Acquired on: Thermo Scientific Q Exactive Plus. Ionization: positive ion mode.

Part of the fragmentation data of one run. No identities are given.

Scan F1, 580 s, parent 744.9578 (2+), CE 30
{273.6778, 8};{251.6650, 13};{243.1517, 10};{229.6518, 10};{221.1386, 23};{199.1253, 10};{177.1123, 39};{133.0859, 100};{131.0703, 9};{117.0910, 9}

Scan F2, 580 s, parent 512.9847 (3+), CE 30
{501.6371, 13};{495.6317, 12};{243.1514, 11};{221.1383, 19};{199.1251, 14};{177.1122, 43};{147.0652, 11};{133.0858, 100};{131.0701, 16};{124.0810, 12}

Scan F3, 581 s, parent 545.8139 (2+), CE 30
{413.3045, 11};{221.1384, 8};{199.1258, 6};{177.1121, 24};{133.0858, 60};{131.0701, 7};{117.0907, 5};{103.0389, 40};{89.0597, 100};{87.0441, 50}

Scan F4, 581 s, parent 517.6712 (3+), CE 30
{753.4695, 10};{265.1644, 8};{243.1517, 13};{229.6520, 9};{221.1385, 32};{199.1254, 19};{177.1122, 48};{155.0991, 9};{133.0859, 100};{124.0806, 11}

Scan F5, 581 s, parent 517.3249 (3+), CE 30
{753.4726, 8};{243.1515, 13};{229.6519, 8};{221.1385, 26};{199.1253, 17};{177.1122, 45};{155.0992, 13};{133.0859, 100};{131.0703, 8};{124.0807, 8}

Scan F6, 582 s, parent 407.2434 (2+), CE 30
{796.4477, 5};{370.7353, 7};{362.7251, 6};{362.2223, 15};{205.1071, 3};{177.1118, 6};{133.0858, 17};{89.0598, 31};{87.0441, 4};{73.0289, 100}

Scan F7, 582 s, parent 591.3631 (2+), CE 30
{591.3699, 24};{582.8524, 14};{568.8539, 13};{229.6520, 9};{221.1386, 10};{205.1076, 9};{177.1123, 24};{133.0859, 63};{89.0598, 100};{87.0442, 20}

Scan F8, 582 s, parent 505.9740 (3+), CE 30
{283.1753, 7};{243.1522, 6};{221.1386, 22};{199.1254, 22};{177.1122, 59};{155.0991, 19};{146.0938, 10};{133.0860, 100};{131.0703, 6};{124.0807, 19}

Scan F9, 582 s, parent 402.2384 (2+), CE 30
{678.3863, 18};{511.2920, 7};{402.2392, 71};{386.2064, 16};{339.6978, 11};{180.1019, 20};{168.1016, 11};{126.0913, 100};{83.0857, 53};{67.8999, 15}

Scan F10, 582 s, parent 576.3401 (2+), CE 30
{576.3417, 78};{558.8229, 21};{243.6490, 13};{205.1070, 16};{177.1122, 20};{147.0655, 16};{133.0859, 57};{103.0390, 75};{89.0598, 100};{87.0442, 63}

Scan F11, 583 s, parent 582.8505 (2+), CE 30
{243.1519, 8};{221.1386, 17};{205.1072, 13};{199.1253, 8};{177.1121, 27};{133.0859, 68};{117.0909, 7};{102.0676, 7};{89.0598, 100};{87.0441, 21}

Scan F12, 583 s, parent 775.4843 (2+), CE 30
{775.4857, 68};{767.4737, 26};{766.9720, 30};{273.6782, 9};{251.6650, 11};{221.1386, 13};{177.1122, 36};{133.0859, 100};{131.0703, 9};{117.0911, 9}
